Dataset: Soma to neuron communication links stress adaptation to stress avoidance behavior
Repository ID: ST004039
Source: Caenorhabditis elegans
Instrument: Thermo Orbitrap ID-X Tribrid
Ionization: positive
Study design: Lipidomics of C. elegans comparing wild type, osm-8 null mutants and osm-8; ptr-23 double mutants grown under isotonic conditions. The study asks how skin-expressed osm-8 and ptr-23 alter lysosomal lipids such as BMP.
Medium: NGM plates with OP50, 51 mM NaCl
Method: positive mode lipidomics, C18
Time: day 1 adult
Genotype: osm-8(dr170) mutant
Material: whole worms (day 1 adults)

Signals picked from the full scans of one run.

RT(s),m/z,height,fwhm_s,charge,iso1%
279,532.3659,2.0e5,6,-,-
279,491.3401,2.0e5,6,-,-
279,385.2373,1.2e5,6,-,-
279,1221.7551,9.8e4,11,-,-
281,902.3939,9.5e5,6,1,63
281,812.5434,4.5e5,32,1,49
281,885.3669,2.6e5,8,1,62
281,930.4254,2.4e5,6,1,59
281,628.1945,2.4e5,9,-,-
282,852.5380,6.5e5,11,-,-
282,802.5591,5.6e5,23,-,-
282,422.3839,3.1e5,8,-,-
282,760.5120,1.5e5,26,-,-
284,1222.2572,1.1e5,17,2,96
285,505.0775,2.0e5,17,-,-
285,504.5760,1.8e5,6,-,-
285,756.5173,1.6e5,38,-,-
285,635.4107,1.4e5,11,-,-
287,673.1009,5.0e5,17,-,-
287,818.5325,4.8e5,14,1,51
287,1009.6492,3.6e5,6,-,-
287,457.2866,2.5e5,6,-,-
287,822.5638,1.3e5,23,-,-
287,847.2107,1.2e5,6,-,-
288,616.0499,8.1e5,6,3,64
288,780.5173,3.6e5,14,1,49
288,758.4563,1.2e5,9,3,100
288,592.3974,1.1e5,9,-,-
288,806.5542,1.1e5,18,-,-
288,486.4516,1.0e5,40,-,-
290,817.5782,3.7e5,21,-,-
290,395.3882,2.5e5,46,1,37
290,677.4346,2.2e5,9,-,-
290,1352.8592,1.9e5,6,1,95
290,803.5425,1.6e5,15,1,76
290,1137.1819,1.6e5,8,2,175
290,532.3113,1.2e5,313,-,-
290,281.1748,1.1e5,430,-,-
290,566.3171,1.0e5,8,-,-
290,823.5304,9.7e4,32,-,-
